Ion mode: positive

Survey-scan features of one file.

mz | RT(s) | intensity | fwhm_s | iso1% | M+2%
745.222 | 358 | 1.0e1 | 6 | - | -
159.974 | 358 | 8.1e0 | 7 | - | -
158.007 | 358 | 1.2e1 | 14 | - | -
115.975 | 360 | 1.2e1 | 6 | - | -
182.991 | 361 | 2.5e1 | 9 | - | -
673.240 | 362 | 1.4e1 | 4 | - | -
114.974 | 363 | 8.1e0 | 6 | - | -
111.526 | 363 | 1.2e1 | 5 | - | -
761.197 | 364 | 1.3e1 | 5 | - | -
112.020 | 366 | 3.1e1 | 10 | - | -
527.159 | 366 | 1.3e1 | 6 | - | -
100.511 | 366 | 2.0e1 | 21 | - | -
691.242 | 366 | 2.0e1 | 5 | - | -
112.964 | 367 | 1.0e1 | 5 | - | -
241.897 | 367 | 9.1e0 | 4 | - | -
102.095 | 367 | 3.4e1 | 18 | - | -
112.519 | 368 | 7.1e0 | 4 | - | -
186.963 | 369 | 3.6e1 | 9 | - | -
185.989 | 369 | 2.2e1 | 11 | - | -
111.525 | 372 | 1.3e1 | 5 | - | -
557.179 | 373 | 3.9e1 | 5 | - | -
149.956 | 373 | 7.1e0 | 4 | - | -
111.520 | 374 | 6.1e0 | 5 | - | -
110.022 | 375 | 2.1e1 | 28 | - | -
137.993 | 375 | 6.1e0 | 6 | - | -
331.092 | 376 | 3.0e1 | 3 | - | -
599.195 | 376 | 9.1e0 | 3 | - | -
155.005 | 377 | 3.8e1 | 8 | - | -
430.143 | 377 | 4.4e1 | 5 | - | -
179.148 | 377 | 3.0e1 | 3 | - | -
140.999 | 378 | 5.1e0 | 8 | - | -
481.324 | 378 | 3.7e1 | 4 | - | -
186.968 | 378 | 2.6e1 | 4 | - | -
112.018 | 378 | 2.1e1 | 8 | - | -
715.306 | 378 | 1.2e1 | 3 | - | -
156.964 | 378 | 7.9e0 | 4 | - | -
201.015 | 379 | 2.9e1 | 8 | - | -
115.970 | 379 | 1.7e1 | 10 | - | -
690.209 | 379 | 1.2e1 | 4 | - | -
111.524 | 379 | 6.3e0 | 4 | - | -
110.026 | 380 | 1.5e1 | 9 | - | -
714.285 | 381 | 1.5e1 | 3 | - | -
475.129 | 381 | 1.5e1 | 4 | - | -
258.888 | 381 | 1.4e1 | 2 | - | -
430.126 | 382 | 1.4e1 | 3 | - | -
255.217 | 383 | 2.4e1 | 4 | - | -
478.161 | 383 | 1.5e1 | 5 | - | -
892.225 | 383 | 1.1e1 | 3 | - | -
574.187 | 383 | 1.0e1 | 3 | - | -
186.964 | 384 | 2.5e1 | 5 | - | -
156.976 | 384 | 5.1e0 | 3 | - | -
556.161 | 384 | 2.0e1 | 5 | - | -
169.980 | 384 | 1.4e1 | 5 | - | -
779.246 | 384 | 1.3e1 | 4 | - | -
100.513 | 385 | 1.8e1 | 5 | - | -
111.521 | 386 | 1.1e1 | 6 | - | -
817.237 | 386 | 9.1e0 | 5 | - | -
169.983 | 386 | 1.5e1 | 4 | - | -
419.108 | 387 | 4.6e1 | 4 | - | -
730.207 | 387 | 1.7e1 | 4 | - | -
182.987 | 388 | 2.7e1 | 4 | - | -
241.892 | 388 | 1.4e1 | 2 | - | -
171.996 | 388 | 1.0e1 | 6 | - | -
158.013 | 388 | 1.2e1 | 5 | - | -
156.981 | 390 | 1.1e1 | 3 | - | -
111.991 | 390 | 2.5e1 | 7 | - | -
112.021 | 391 | 2.8e1 | 8 | - | -
158.007 | 392 | 1.2e1 | 2 | - | -
145.931 | 392 | 8.1e0 | 5 | - | -
142.968 | 392 | 1.3e1 | 4 | - | -
186.969 | 393 | 3.0e1 | 4 | - | -
184.982 | 393 | 8.1e0 | 6 | - | -
111.085 | 393 | 6.1e0 | 3 | - | -
110.522 | 394 | 7.1e0 | 3 | - | -
127.972 | 394 | 5.1e0 | 6 | - | -
185.989 | 394 | 1.8e1 | 6 | - | -
169.979 | 395 | 2.0e1 | 5 | - | -
117.939 | 395 | 5.5e0 | 5 | - | -
125.987 | 395 | 5.1e0 | 4 | - | -
155.005 | 396 | 3.7e1 | 17 | - | -
112.966 | 396 | 1.1e1 | 7 | - | -
117.970 | 396 | 6.1e0 | 5 | - | -
800.313 | 396 | 1.7e1 | 4 | - | -
111.525 | 396 | 1.0e1 | 10 | - | -
143.964 | 397 | 8.1e0 | 3 | - | -
112.023 | 397 | 2.4e1 | 6 | - | -
145.941 | 397 | 9.1e0 | 4 | - | -
769.379 | 397 | 6.1e0 | 4 | - | -
111.085 | 397 | 5.1e0 | 4 | - | -
115.970 | 398 | 1.8e1 | 16 | - | -
172.000 | 398 | 1.2e1 | 9 | - | -
182.991 | 399 | 2.9e1 | 4 | - | -
165.995 | 399 | 5.1e0 | 4 | - | -
241.890 | 400 | 1.4e1 | 8 | - | -
114.973 | 400 | 1.1e1 | 3 | - | -
142.966 | 402 | 9.1e0 | 5 | - | -
186.963 | 403 | 3.0e1 | 9 | - | -
182.988 | 403 | 2.6e1 | 9 | - | -
110.022 | 403 | 2.5e1 | 6 | - | -
112.019 | 403 | 3.0e1 | 7 | - | -
100.513 | 403 | 1.3e1 | 7 | - | -
111.986 | 404 | 2.7e1 | 10 | - | -
112.517 | 404 | 7.1e0 | 6 | - | -
102.099 | 405 | 2.2e1 | 5 | - | -
159.122 | 405 | 8.1e0 | 5 | - | -
112.528 | 406 | 5.1e0 | 2 | - | -
169.983 | 406 | 1.6e1 | 5 | - | -
114.976 | 406 | 9.5e0 | 4 | - | -
155.001 | 407 | 3.8e1 | 3 | - | -
126.961 | 408 | 5.1e0 | 7 | - | -
127.970 | 408 | 5.1e0 | 4 | - | -
153.133 | 408 | 5.1e0 | 8 | - | -
184.988 | 408 | 8.1e0 | 4 | - | -
145.933 | 409 | 1.0e1 | 8 | - | -
185.987 | 410 | 2.0e1 | 6 | - | -
110.020 | 411 | 2.1e1 | 4 | - | -
155.001 | 412 | 3.6e1 | 9 | - | -
111.988 | 412 | 2.1e1 | 5 | - | -
112.018 | 412 | 2.7e1 | 6 | - | -
102.095 | 412 | 2.7e1 | 27 | - | -
186.962 | 414 | 3.5e1 | 6 | - | -
117.966 | 414 | 1.1e1 | 7 | - | -
258.893 | 414 | 5.1e0 | 4 | - | -
113.018 | 414 | 5.1e0 | 5 | - | -
139.987 | 415 | 1.5e1 | 3 | - | -
126.970 | 415 | 5.1e0 | 4 | - | -
201.018 | 415 | 2.7e1 | 5 | - | -
110.023 | 415 | 2.0e1 | 18 | - | -
241.894 | 415 | 1.1e1 | 4 | - | -
140.961 | 415 | 8.1e0 | 4 | - | -
111.526 | 416 | 1.1e1 | 9 | - | -
171.991 | 416 | 7.1e0 | 3 | - | -
169.982 | 416 | 1.6e1 | 26 | - | -
137.990 | 417 | 1.1e1 | 5 | - | -
177.060 | 417 | 6.1e0 | 3 | - | -
557.186 | 418 | 1.0e1 | 6 | - | -
186.962 | 420 | 3.2e1 | 4 | - | -
139.993 | 420 | 1.3e1 | 5 | - | -
241.889 | 421 | 1.3e1 | 4 | - | -
185.991 | 423 | 2.0e1 | 3 | - | -
113.017 | 423 | 5.9e0 | 3 | - | -
201.010 | 423 | 3.1e1 | 4 | - | -
111.991 | 423 | 2.1e1 | 5 | - | -
141.003 | 424 | 7.0e0 | 4 | - | -
130.011 | 424 | 6.1e0 | 7 | - | -
145.963 | 425 | 1.6e1 | 3 | - | -
114.978 | 425 | 1.2e1 | 5 | - | -
111.522 | 425 | 1.2e1 | 4 | - | -
149.958 | 425 | 9.1e0 | 6 | - | -
159.972 | 425 | 8.1e0 | 5 | - | -
100.511 | 426 | 1.7e1 | 24 | - | -
112.974 | 426 | 1.2e1 | 4 | - | -
171.999 | 426 | 1.1e1 | 3 | - | -
177.134 | 427 | 2.1e1 | 6 | - | -
196.149 | 427 | 1.8e1 | 2 | - | -
135.119 | 427 | 1.7e1 | 3 | - | -
235.178 | 427 | 1.6e1 | 4 | - | -
346.273 | 427 | 1.5e1 | 4 | - | -
385.164 | 428 | 4.3e1 | 4 | - | -
149.135 | 428 | 3.5e1 | 5 | - | -
374.302 | 428 | 2.9e1 | 4 | - | -
213.158 | 428 | 2.5e1 | 2 | - | -
387.160 | 428 | 2.1e1 | 3 | - | -
386.153 | 428 | 1.4e1 | 4 | - | -
133.104 | 428 | 1.1e1 | 3 | - | -
171.109 | 428 | 8.1e0 | 7 | - | -
307.097 | 429 | 3.2e1 | 6 | - | -
167.145 | 429 | 1.4e1 | 5 | - | -
201.012 | 429 | 1.9e1 | 2 | - | -
266.064 | 430 | 3.6e1 | 2 | - | -
497.167 | 430 | 1.4e1 | 5 | - | -
385.160 | 431 | 1.9e1 | 5 | - | -
294.226 | 432 | 2.1e1 | 3 | - | -
149.143 | 432 | 1.8e1 | 4 | - | -
182.988 | 433 | 2.9e1 | 6 | - | -
145.928 | 433 | 7.7e0 | 8 | - | -
156.993 | 433 | 6.8e0 | 5 | - | -
365.152 | 433 | 2.3e1 | 3 | - | -
110.020 | 433 | 1.7e1 | 2 | - | -
159.971 | 434 | 8.6e0 | 5 | - | -
117.965 | 434 | 7.1e0 | 7 | - | -
139.995 | 435 | 1.3e1 | 6 | - | -
100.513 | 435 | 2.1e1 | 26 | - | -
114.975 | 435 | 1.0e1 | 4 | - | -
145.969 | 435 | 7.1e0 | 7 | - | -
184.991 | 436 | 1.4e1 | 8 | - | -
158.013 | 436 | 8.1e0 | 8 | - | -
140.997 | 436 | 6.1e0 | 6 | - | -
112.021 | 436 | 4.6e1 | 32 | - | -
111.983 | 437 | 1.7e1 | 6 | - | -
143.966 | 437 | 1.6e1 | 8 | - | -
185.992 | 438 | 2.0e1 | 3 | - | -
113.017 | 439 | 1.0e1 | 3 | - | -
201.012 | 439 | 3.3e1 | 4 | - | -
102.097 | 439 | 2.4e1 | 8 | - | -
110.522 | 439 | 6.1e0 | 4 | - | -
130.976 | 440 | 3.8e1 | 6 | - | -
182.990 | 440 | 2.7e1 | 6 | - | -
111.524 | 440 | 1.1e1 | 5 | - | -
158.009 | 441 | 9.5e0 | 5 | - | -
